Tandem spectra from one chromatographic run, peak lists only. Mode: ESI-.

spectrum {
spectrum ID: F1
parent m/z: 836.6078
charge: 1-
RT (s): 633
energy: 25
Mass | height
213.7570 | 4
255.2338 | 100
329.2491 | 3
520.3397 | 2
538.3508 | 6
776.5831 | 38
776.7473 | 2
}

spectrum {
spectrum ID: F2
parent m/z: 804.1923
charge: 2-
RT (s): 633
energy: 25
Mass | height
168.0422 | 2
255.2338 | 40
281.2495 | 100
480.3124 | 7
744.5585 | 83
}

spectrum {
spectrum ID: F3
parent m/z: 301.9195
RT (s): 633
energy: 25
Mass | height
76.2481 | 100
78.3852 | 95
149.1138 | 89
}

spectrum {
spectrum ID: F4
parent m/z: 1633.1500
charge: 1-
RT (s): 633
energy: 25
Mass | height
78.3736 | 4
104.7824 | 4
112.9849 | 100
157.6216 | 4
180.0452 | 4
201.5294 | 4
255.2356 | 4
258.4407 | 4
281.2510 | 10
290.4074 | 4
342.3814 | 4
567.4744 | 4
744.5569 | 8
745.5580 | 6
1024.2104 | 5
}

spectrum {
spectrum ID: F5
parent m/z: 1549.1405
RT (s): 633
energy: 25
Mass | height
78.9582 | 36
127.4798 | 9
133.8463 | 12
152.9957 | 40
253.2173 | 10
255.2349 | 25
275.5938 | 10
279.2348 | 34
281.2498 | 94
282.2532 | 36
283.2655 | 100
284.2697 | 27
417.2436 | 18
419.2595 | 61
420.2626 | 24
437.2697 | 22
534.7733 | 11
701.5115 | 60
702.5190 | 60
728.5669 | 31
729.5642 | 17
744.5594 | 25
745.5652 | 32
788.5443 | 30
789.5500 | 39
790.5410 | 13
1084.7571 | 12
}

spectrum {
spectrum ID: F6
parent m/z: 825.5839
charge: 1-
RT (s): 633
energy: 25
Mass | height
103.8729 | 14
116.1304 | 13
296.0228 | 16
303.2350 | 100
304.2385 | 77
765.5677 | 44
}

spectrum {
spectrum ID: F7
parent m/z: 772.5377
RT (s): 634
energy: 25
Mass | height
168.0428 | 4
224.0699 | 2
253.2187 | 3
254.2215 | 2
281.2497 | 90
282.2531 | 100
283.2560 | 40
507.3317 | 3
508.3329 | 3
}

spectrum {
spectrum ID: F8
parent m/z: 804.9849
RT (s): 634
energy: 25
Mass | height
168.0431 | 3
253.2179 | 2
255.2338 | 41
256.2366 | 3
281.2495 | 100
282.2529 | 11
480.3126 | 5
744.5582 | 24
745.5616 | 9
}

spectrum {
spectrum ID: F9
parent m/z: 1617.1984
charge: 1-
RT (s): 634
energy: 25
Mass | height
253.2179 | 2
281.2496 | 100
282.2530 | 27
506.3282 | 4
770.5738 | 37
771.5776 | 31
}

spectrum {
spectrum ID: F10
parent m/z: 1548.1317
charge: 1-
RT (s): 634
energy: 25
Mass | height
78.9582 | 26
152.9958 | 39
188.9286 | 5
240.3632 | 5
253.2186 | 5
255.2340 | 15
261.9900 | 4
273.3189 | 4
279.2342 | 18
281.2498 | 69
283.2655 | 100
417.2436 | 14
419.2586 | 60
419.3176 | 7
432.8530 | 4
437.2674 | 21
483.2788 | 4
593.3165 | 5
701.5141 | 96
728.5627 | 21
744.5580 | 21
788.5457 | 66
1535.7515 | 5
}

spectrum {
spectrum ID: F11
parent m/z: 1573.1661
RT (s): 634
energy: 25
Mass | height
97.2879 | 21
103.6880 | 26
118.1310 | 24
281.2491 | 96
282.2522 | 29
283.1466 | 24
305.2498 | 100
306.2554 | 29
445.6169 | 23
744.5570 | 41
745.5634 | 25
752.5609 | 31
753.5752 | 30
1428.2554 | 28
}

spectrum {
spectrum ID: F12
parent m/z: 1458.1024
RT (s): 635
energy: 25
Mass | height
89.9318 | 2
253.2178 | 34
279.2340 | 100
404.7635 | 2
418.2741 | 3
436.2846 | 11
698.5156 | 45
1020.4369 | 3
1053.5874 | 2
}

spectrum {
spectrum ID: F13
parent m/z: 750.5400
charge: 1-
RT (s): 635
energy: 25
Mass | height
227.2020 | 9
241.2178 | 88
255.2338 | 23
259.2446 | 3
285.2601 | 7
303.2339 | 30
304.2375 | 6
305.2401 | 3
329.2499 | 100
330.2537 | 4
420.2902 | 4
438.2999 | 13
448.3213 | 2
464.3178 | 4
466.3304 | 5
690.5472 | 49
750.5463 | 33
}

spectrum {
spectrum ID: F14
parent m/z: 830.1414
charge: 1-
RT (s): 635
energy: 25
Mass | height
281.2496 | 100
506.3260 | 4
770.5737 | 25
}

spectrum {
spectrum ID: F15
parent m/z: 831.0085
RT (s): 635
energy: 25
Mass | height
253.2182 | 2
281.2496 | 100
282.2530 | 12
506.3268 | 3
770.5733 | 15
771.5770 | 8
}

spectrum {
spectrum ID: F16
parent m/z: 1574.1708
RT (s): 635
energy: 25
Mass | height
78.9583 | 33
152.9958 | 54
221.4049 | 7
255.2335 | 19
265.0048 | 9
279.2348 | 26
281.2499 | 100
283.2651 | 89
301.9544 | 13
305.2499 | 26
411.2137 | 9
417.2415 | 19
419.2582 | 67
437.2721 | 24
701.5155 | 89
727.5289 | 11
740.7849 | 9
744.5604 | 35
754.5773 | 21
788.5447 | 66
1325.4709 | 9
}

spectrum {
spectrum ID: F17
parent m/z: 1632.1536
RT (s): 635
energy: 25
Mass | height
83.2386 | 4
112.9850 | 100
162.3903 | 5
225.9910 | 5
251.3807 | 5
281.2503 | 10
301.8702 | 7
353.1831 | 6
744.5604 | 10
1145.6044 | 5
1510.1761 | 5
}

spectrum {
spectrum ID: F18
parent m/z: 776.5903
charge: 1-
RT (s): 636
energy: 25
Mass | height
78.9581 | 5
152.9953 | 12
168.0430 | 7
171.0058 | 4
227.2016 | 6
241.2178 | 91
253.2181 | 27
255.2338 | 98
267.2336 | 14
268.2360 | 2
281.2495 | 90
282.2528 | 57
283.2652 | 26
284.2690 | 20
329.2503 | 29
330.2520 | 4
419.2650 | 2
464.3147 | 4
474.3366 | 3
478.3298 | 4
492.3481 | 5
715.5775 | 2
716.5673 | 100
}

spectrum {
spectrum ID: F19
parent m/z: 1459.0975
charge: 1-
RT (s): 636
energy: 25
Mass | height
178.0457 | 3
188.8557 | 3
253.2180 | 32
254.2211 | 6
279.2339 | 100
280.2365 | 28
381.3519 | 3
418.6958 | 4
436.2868 | 6
567.4670 | 4
698.5173 | 32
699.5167 | 31
725.8838 | 3
}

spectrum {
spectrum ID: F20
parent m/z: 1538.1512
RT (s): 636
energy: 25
Mass | height
76.9832 | 11
88.8214 | 10
92.2399 | 10
240.5372 | 10
241.2172 | 12
255.2334 | 82
281.2497 | 100
282.2520 | 21
303.2342 | 14
329.2497 | 21
330.2530 | 14
407.2270 | 11
459.6210 | 10
517.6861 | 11
718.5464 | 32
744.5549 | 51
}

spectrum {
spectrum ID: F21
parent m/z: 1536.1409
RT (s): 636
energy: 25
Mass | height
76.0628 | 5
146.6664 | 5
241.2185 | 21
253.2172 | 5
255.2330 | 24
267.2346 | 5
281.2498 | 100
282.2528 | 15
283.2654 | 10
301.9752 | 6
303.2341 | 16
306.7069 | 5
329.2512 | 41
690.5471 | 8
715.5787 | 13
716.5691 | 27
744.5574 | 30
749.5374 | 7
750.5431 | 25
770.5722 | 11
775.5507 | 24
776.5565 | 27
825.9974 | 6
}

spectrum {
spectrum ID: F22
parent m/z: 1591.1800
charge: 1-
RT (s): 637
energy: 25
Mass | height
168.0428 | 2
253.2180 | 3
255.2338 | 15
256.2370 | 4
281.2495 | 100
282.2528 | 27
506.3277 | 3
744.5582 | 23
745.5615 | 21
770.5737 | 23
771.5774 | 23
}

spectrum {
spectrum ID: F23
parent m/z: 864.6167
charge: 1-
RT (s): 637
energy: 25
Mass | height
78.9582 | 7
152.9956 | 14
173.9973 | 6
241.0109 | 7
283.2647 | 31
285.2599 | 17
296.0371 | 6
301.9478 | 9
303.1182 | 5
311.2753 | 13
329.2497 | 74
355.2661 | 100
357.2823 | 15
419.2600 | 17
437.2676 | 6
466.3349 | 12
492.3493 | 8
586.7784 | 6
777.5518 | 19
804.5945 | 78
}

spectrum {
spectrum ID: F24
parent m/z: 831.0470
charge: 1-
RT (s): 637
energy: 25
Mass | height
281.2495 | 100
282.2528 | 17
506.3274 | 3
770.5726 | 15
771.5773 | 10
}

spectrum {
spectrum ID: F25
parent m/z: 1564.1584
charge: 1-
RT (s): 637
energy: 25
Mass | height
168.0429 | 2
253.2180 | 5
255.2337 | 38
281.2495 | 100
480.3109 | 6
744.5579 | 81
745.5565 | 3
804.5823 | 3
}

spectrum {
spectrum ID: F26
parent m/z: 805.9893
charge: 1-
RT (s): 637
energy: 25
Mass | height
168.0430 | 4
224.0692 | 2
253.2194 | 7
254.2219 | 3
255.2339 | 41
256.2372 | 26
281.2495 | 100
282.2529 | 75
283.2567 | 6
480.3120 | 4
481.3152 | 4
744.5574 | 3
745.5620 | 49
746.5630 | 8
}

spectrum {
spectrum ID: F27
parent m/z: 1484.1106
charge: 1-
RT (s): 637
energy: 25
Mass | height
138.8459 | 2
253.2184 | 15
279.2339 | 100
280.2389 | 2
281.2495 | 4
301.7739 | 2
301.8871 | 3
303.2339 | 7
436.2843 | 7
462.3008 | 3
698.5164 | 41
724.5327 | 8
903.8591 | 3
}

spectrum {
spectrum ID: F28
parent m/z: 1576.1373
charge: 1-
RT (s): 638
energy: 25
Mass | height
78.9582 | 9
140.0115 | 8
152.9951 | 6
196.0385 | 5
229.1965 | 7
281.2504 | 9
282.2533 | 3
283.2375 | 14
283.2702 | 71
284.2683 | 5
309.2784 | 2
327.2343 | 100
417.2401 | 2
419.2579 | 8
420.2616 | 4
437.2688 | 3
462.3024 | 2
480.3109 | 17
701.5143 | 6
702.5193 | 7
703.5183 | 2
788.5474 | 3
789.5527 | 6
790.5428 | 89
791.5477 | 3
}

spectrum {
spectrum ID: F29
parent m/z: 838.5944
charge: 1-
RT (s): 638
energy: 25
Mass | height
255.2337 | 100
281.2498 | 3
283.2662 | 3
285.2598 | 9
301.2173 | 7
303.2342 | 3
305.2496 | 46
329.2498 | 41
331.2659 | 31
419.2606 | 3
448.3209 | 2
464.3181 | 3
466.3326 | 8
490.3341 | 3
522.3589 | 2
540.3693 | 4
778.5875 | 82
}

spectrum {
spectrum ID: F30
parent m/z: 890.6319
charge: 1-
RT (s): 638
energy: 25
Mass | height
78.9582 | 21
96.9688 | 4
152.9955 | 33
223.0017 | 22
224.0046 | 3
241.0126 | 100
241.0404 | 5
242.0156 | 15
259.0234 | 9
281.2500 | 6
282.2520 | 3
283.2298 | 3
283.2653 | 69
284.2687 | 42
297.0380 | 12
298.0428 | 3
307.2652 | 73
308.2692 | 51
309.2841 | 5
310.2836 | 3
311.2773 | 4
315.0491 | 4
355.2654 | 32
419.2574 | 31
420.2623 | 23
437.2728 | 3
443.2584 | 4
444.2611 | 5
492.3485 | 6
581.3113 | 18
582.3165 | 30
599.3203 | 4
600.3253 | 6
605.3127 | 5
606.3145 | 3
830.6083 | 14
}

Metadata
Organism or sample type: Homo sapiens
MS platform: ABI Sciex 6600 TripleTOF
Study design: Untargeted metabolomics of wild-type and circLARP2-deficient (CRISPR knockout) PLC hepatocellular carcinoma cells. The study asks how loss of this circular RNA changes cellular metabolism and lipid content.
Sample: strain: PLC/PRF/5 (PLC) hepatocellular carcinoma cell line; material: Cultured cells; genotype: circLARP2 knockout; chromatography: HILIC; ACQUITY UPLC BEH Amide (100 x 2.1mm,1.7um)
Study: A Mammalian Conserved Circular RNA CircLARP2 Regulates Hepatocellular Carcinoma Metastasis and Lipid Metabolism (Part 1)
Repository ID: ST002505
